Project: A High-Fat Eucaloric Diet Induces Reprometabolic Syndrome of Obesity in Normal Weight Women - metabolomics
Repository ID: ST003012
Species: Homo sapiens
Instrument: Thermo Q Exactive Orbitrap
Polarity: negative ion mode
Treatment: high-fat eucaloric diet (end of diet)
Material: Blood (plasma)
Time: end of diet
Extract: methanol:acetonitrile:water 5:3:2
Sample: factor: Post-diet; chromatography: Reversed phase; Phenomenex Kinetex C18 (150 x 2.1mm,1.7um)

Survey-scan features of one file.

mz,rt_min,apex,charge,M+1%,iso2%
106.013,0.56,8.9e4,-,-,-
405.992,0.56,8.3e4,-,-,-
245.043,0.56,7.1e4,-,-,-
150.888,0.56,7.0e4,-,-,-
176.022,0.56,6.2e4,-,-,-
353.060,0.56,5.6e4,-,-,-
329.483,0.56,4.1e5,-,-,-
82.970,0.56,3.9e5,-,-,-
354.986,0.56,3.6e5,-,-,-
330.482,0.56,3.2e5,-,-,-
84.008,0.56,3.1e5,-,-,-
108.918,0.56,3.0e5,-,-,-
149.044,0.56,2.5e5,-,-,-
409.986,0.56,2.3e5,-,-,-
161.841,0.56,2.2e5,-,-,-
256.016,0.56,1.9e5,-,-,-
91.965,0.56,1.7e5,-,-,-
227.984,0.56,1.6e5,-,-,-
302.981,0.56,1.0e5,-,-,-
222.010,0.56,8.1e4,-,-,-
485.978,0.56,7.7e4,-,-,-
276.480,0.56,6.9e4,-,-,-
250.976,0.57,4.7e5,-,-,-
125.945,0.57,4.4e5,-,-,-
246.982,0.57,4.2e5,-,-,-
123.948,0.57,3.8e5,-,-,-
328.485,0.57,3.8e5,-,-,-
111.019,0.57,3.8e5,-,-,-
299.986,0.57,3.0e5,-,-,-
106.921,0.57,2.8e5,-,-,-
74.939,0.57,2.4e5,-,-,-
331.481,0.57,2.3e5,-,-,-
407.990,0.57,2.1e5,-,-,-
327.486,0.57,2.0e5,-,-,-
102.018,0.57,1.9e5,-,-,-
463.988,0.57,1.8e5,-,-,-
411.984,0.57,1.7e5,-,-,-
415.948,0.57,1.7e5,-,-,-
382.486,0.57,1.7e5,-,-,-
437.486,0.57,1.6e5,-,-,-
408.988,0.57,1.4e5,-,-,-
353.987,0.57,1.2e5,-,-,-
517.990,0.57,1.2e5,-,-,-
171.040,0.57,1.1e5,-,-,-
436.488,0.57,1.1e5,-,-,-
110.916,0.57,1.0e5,-,-,-
466.984,0.57,1.0e5,-,-,-
381.488,0.57,9.6e4,-,-,-
224.007,0.57,9.5e4,-,-,-
395.967,0.57,9.2e4,-,-,-
421.481,0.57,8.8e4,-,-,-
226.004,0.57,5.6e4,-,-,-
80.915,0.57,4.7e5,-,-,-
356.983,0.57,3.9e5,-,-,-
355.985,0.57,3.7e5,-,-,-
382.972,0.57,3.5e5,-,-,-
190.892,0.57,3.0e5,-,-,-
164.835,0.57,2.8e5,-,-,-
462.990,0.57,2.6e5,-,-,-
290.993,0.57,2.3e5,-,-,-
192.889,0.57,2.2e5,-,-,-
305.977,0.57,2.1e5,-,-,-
460.992,0.57,2.0e5,-,-,-
152.046,0.57,1.8e5,-,-,-
358.980,0.57,1.8e5,-,-,-
201.802,0.57,1.6e5,-,-,-
383.485,0.57,1.6e5,-,-,-
208.934,0.57,1.5e5,-,-,-
515.992,0.57,1.4e5,-,-,-
252.974,0.57,1.3e5,-,-,-
180.859,0.57,1.2e5,-,-,-
434.972,0.57,1.1e5,-,-,-
126.030,0.57,1.1e5,-,-,-
116.003,0.57,1.1e5,-,-,-
189.040,0.57,9.5e4,-,-,-
118.000,0.57,8.8e4,-,-,-
173.842,0.57,8.7e4,-,-,-
190.038,0.57,8.4e4,-,-,-
434.491,0.57,7.8e4,-,-,-
177.040,0.57,7.2e4,-,-,-
175.839,0.57,6.7e4,-,-,-
170.056,0.57,6.4e4,-,-,-
188.023,0.57,6.2e4,-,-,-
171.005,0.57,5.4e4,-,-,-
195.050,0.58,4.4e5,-,-,-
182.031,0.58,4.1e5,-,-,-
191.055,0.58,2.7e5,-,-,-
160.061,0.58,2.4e5,-,-,-
167.996,0.58,2.2e5,-,-,-
349.006,0.58,2.1e5,-,-,-
165.040,0.58,2.0e5,-,-,-
322.002,0.58,1.9e5,-,-,-
168.831,0.58,1.4e5,-,-,-
369.984,0.58,1.4e5,-,-,-
139.025,0.58,1.3e5,-,-,-
200.931,0.58,1.2e5,-,-,-
375.985,0.58,1.2e5,-,-,-
177.859,0.58,9.7e4,-,-,-
184.012,0.58,9.0e4,-,-,-
487.976,0.58,8.4e4,-,-,-
